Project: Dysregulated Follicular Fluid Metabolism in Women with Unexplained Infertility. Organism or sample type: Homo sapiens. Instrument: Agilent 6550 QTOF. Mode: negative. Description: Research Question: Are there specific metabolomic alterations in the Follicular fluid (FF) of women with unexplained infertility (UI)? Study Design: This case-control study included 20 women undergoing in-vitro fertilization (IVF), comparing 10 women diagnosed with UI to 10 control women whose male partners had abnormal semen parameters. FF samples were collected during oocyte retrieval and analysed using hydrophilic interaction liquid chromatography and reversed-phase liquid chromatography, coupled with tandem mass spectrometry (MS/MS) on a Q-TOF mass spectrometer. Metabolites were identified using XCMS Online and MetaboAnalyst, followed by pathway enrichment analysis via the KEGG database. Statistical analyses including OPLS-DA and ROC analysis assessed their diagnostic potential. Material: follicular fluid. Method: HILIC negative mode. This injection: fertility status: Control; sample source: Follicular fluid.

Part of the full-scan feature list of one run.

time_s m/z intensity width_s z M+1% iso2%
361 228.9917 3.4e2 13 - - -
362 424.0651 4.0e2 15 - - -
364 186.8727 6.3e2 44 - - -
364 127.8699 3.6e2 9 - - -
364 302.9889 2.9e2 8 - - -
365 177.8443 6.8e2 18 - - -
366 323.1348 3.9e2 19 - - -
366 113.0243 3.7e2 8 - - -
367 166.9239 6.0e2 16 - - -
367 130.0504 3.3e2 8 - - -
368 171.0199 4.4e2 35 - - -
369 245.0918 7.8e2 7 - - -
369 253.8256 4.8e2 34 - - -
369 207.9308 4.3e2 7 - - -
369 138.8596 2.5e2 7 - - -
370 319.0591 3.4e2 17 - - -
371 264.9910 4.1e2 21 - - -
371 242.9890 3.9e2 12 - - -
372 159.8589 5.3e2 21 - - -
372 168.9894 4.0e2 8 - - -
373 293.1752 7.0e2 63 - - -
373 609.2723 5.9e2 12 - - -
375 217.8497 8.3e2 100 - - -
375 192.9899 5.7e2 31 - - -
375 176.0355 3.8e2 10 - - -
377 463.0823 6.3e2 12 - - -
377 310.1721 3.7e2 18 - - -
378 131.0710 7.8e2 17 - - -
378 162.9988 4.8e2 8 - - -
378 169.8337 4.4e2 32 - - -
378 318.9854 4.4e2 14 - - -
378 220.9850 3.5e2 11 - - -
379 194.0838 4.7e2 10 - - -
379 127.8694 4.0e2 21 - - -
379 167.8358 3.6e2 10 - - -
380 113.0236 5.5e2 14 - - -
380 127.0024 4.5e2 44 - - -
380 209.8330 4.4e2 16 - - -
381 111.0084 5.8e2 21 - - -
383 260.8165 3.4e2 15 - - -
384 165.8374 4.8e2 8 - - -
384 218.9879 4.6e2 12 - - -
385 202.8014 5.1e2 42 - - -
385 180.9758 4.8e2 9 - - -
385 237.0911 4.0e2 15 - - -
387 431.0961 5.5e2 16 - - -
387 116.9285 4.2e2 11 - - -
388 242.9856 4.4e2 17 - - -
388 558.1669 2.6e2 9 - - -
389 177.8441 5.9e2 39 - - -
389 245.0883 5.8e2 11 - - -
389 204.9899 4.4e2 38 - - -
390 255.2332 6.5e2 45 - - -
390 125.0248 3.0e2 7 - - -
391 146.0437 5.4e2 11 - - -
391 228.9899 4.3e2 12 - - -
392 163.0012 6.1e2 26 - - -
392 204.0663 4.4e2 30 - - -
393 207.1031 6.7e2 6 - - -
393 138.8602 3.0e2 8 - - -
394 175.8281 3.9e2 12 - - -
395 299.8278 2.8e2 13 - - -
396 646.2436 5.7e2 36 - - -
396 127.0041 3.7e2 9 - - -
396 310.1746 3.3e2 13 - - -
396 257.0701 2.2e2 8 - - -
397 222.8419 6.3e2 88 - - -
397 258.8156 5.2e2 13 - - -
397 137.0232 4.1e2 35 - - -
397 282.9824 3.6e2 10 - - -
397 276.9905 3.4e2 11 - - -
399 655.2763 7.2e2 48 - - -
400 609.2709 9.7e2 35 - - -
400 124.8913 3.6e2 9 - - -
401 371.9075 3.3e2 24 - - -
404 251.0925 5.8e2 53 - - -
404 261.8136 5.5e2 79 - - -
404 237.0916 4.2e2 9 - - -
406 116.9956 6.0e2 39 - - -
406 186.8732 5.6e2 29 - - -
406 181.8328 4.6e2 17 - - -
406 180.9872 3.9e2 13 - - -
406 336.0658 3.8e2 31 - - -
406 176.0439 3.7e2 17 - - -
407 245.0930 9.6e2 35 - - -
407 256.8214 8.1e2 46 - - -
407 113.0232 4.7e2 27 - - -
407 242.9863 4.2e2 22 - - -
408 264.9914 4.5e2 32 - - -
408 127.0003 3.5e2 10 - - -
408 128.0097 3.3e2 11 - - -
409 431.0986 4.1e2 37 - - -
409 447.0908 4.0e2 25 - - -
409 218.9867 4.0e2 28 - - -
411 164.9256 9.2e2 65 - - -
411 265.8486 5.7e2 58 - - -
411 169.8342 4.7e2 20 - - -
411 111.0084 3.2e2 11 - - -
412 163.0044 6.2e2 20 - - -
412 266.9890 5.5e2 13 - - -
412 130.9924 3.8e2 8 - - -
412 146.9612 3.4e2 12 - - -
413 177.0220 2.9e2 8 - - -
416 280.9843 5.2e2 11 - - -
419 175.8279 4.4e2 20 - - -
419 146.0226 4.1e2 12 - - -
419 247.0001 3.8e2 7 - - -
419 356.9987 3.6e2 25 - - -
420 256.9856 4.7e2 9 - - -
420 146.9873 3.8e2 7 - - -
426 171.0194 6.2e2 27 - - -
426 167.8359 3.3e2 9 - - -
427 276.9917 2.6e2 8 - - -
428 253.8257 6.0e2 80 - - -
428 207.8340 5.6e2 16 - - -
428 245.0930 5.4e2 27 - - -
428 284.0678 4.8e2 49 - - -
428 318.9840 4.8e2 13 - - -
430 113.0225 4.7e2 5 - - -
430 169.0131 4.1e2 12 - - -
431 178.9777 6.9e2 72 - - -
431 280.9838 2.6e2 4 - - -
432 263.8514 7.9e2 17 - - -
432 115.0390 3.0e2 24 - - -
434 117.0181 4.5e2 15 - - -
435 123.0073 4.7e2 43 - - -
435 173.0817 3.9e2 16 - - -
436 205.8368 7.1e2 34 - - -
436 256.8207 6.8e2 36 - - -
438 170.9881 5.5e2 42 - - -
438 284.0621 4.0e2 19 - - -
438 249.1108 3.5e2 13 - - -
439 318.9818 2.9e2 21 - - -
440 266.9872 3.3e2 10 - - -
442 264.9907 4.2e2 5 - - -
446 207.8359 7.7e2 16 - - -
446 174.0403 6.2e2 67 - - -
446 204.0664 3.2e2 11 - - -
448 163.0008 6.5e2 35 - - -
448 209.1528 4.4e2 10 - - -
450 113.0237 5.3e2 16 - - -
451 186.8701 4.6e2 10 - - -
451 314.9873 2.7e2 9 - - -
452 245.0913 7.0e2 22 - - -
452 202.8015 3.4e2 11 - - -
452 153.8684 3.0e2 10 - - -
453 132.9958 5.8e2 10 - - -
453 186.8730 4.2e2 28 - - -
453 137.0226 4.1e2 4 - - -
453 338.9909 3.8e2 31 - - -
453 644.2480 3.5e2 9 - - -
454 130.9662 8.5e2 57 - - -
454 170.9873 4.5e2 13 - - -
454 121.0284 3.2e2 30 - - -
455 362.0433 3.7e2 33 - - -
455 146.9606 3.1e2 18 - - -
456 175.8275 4.9e2 26 - - -
456 220.9841 4.9e2 31 - - -
456 169.8345 3.7e2 11 - - -
458 130.9917 8.2e2 45 - - -
458 193.0870 6.9e2 26 - - -
459 242.9876 5.3e2 27 - - -
459 132.9923 5.2e2 14 - - -
459 253.8237 3.4e2 10 - - -
460 218.9889 4.1e2 32 - - -
463 193.0540 5.2e2 32 - - -
463 180.9892 4.9e2 15 - - -
464 163.0021 6.3e2 23 - - -
464 178.9774 5.1e2 12 - - -
464 447.0941 3.8e2 30 - - -
466 230.9863 4.1e2 37 - - -
467 171.0176 4.3e2 17 - - -
467 166.9969 3.1e2 9 - - -
469 644.2471 3.1e2 10 - - -
470 228.9906 3.7e2 6 - - -
471 284.0686 3.7e2 16 - - -
474 187.0964 7.5e2 37 - - -
474 242.9872 4.7e2 22 - - -
474 290.0879 4.6e2 30 - - -
474 169.0147 4.6e2 6 - - -
474 144.8701 3.5e2 7 - - -
474 308.9969 3.1e2 10 - - -
474 138.8592 3.0e2 13 - - -
475 103.9181 4.2e2 18 - - -
475 183.8350 3.0e2 10 - - -
476 177.8432 2.7e2 15 - - -
477 654.2676 4.8e2 6 - - -
478 253.8273 3.2e2 19 - - -
478 175.8274 2.9e2 9 - - -
485 132.9955 6.0e2 21 - - -
485 125.0215 3.8e2 11 - - -
485 111.0085 3.3e2 15 - - -
486 218.9876 4.6e2 22 - - -
486 162.9983 4.6e2 13 - - -
486 128.0100 3.6e2 38 - - -
487 118.0272 6.0e2 27 - - -
487 127.0028 5.2e2 80 - - -
487 224.9955 3.0e2 20 - - -
487 653.1642 2.7e2 7 - - -
488 192.9881 6.6e2 16 - - -
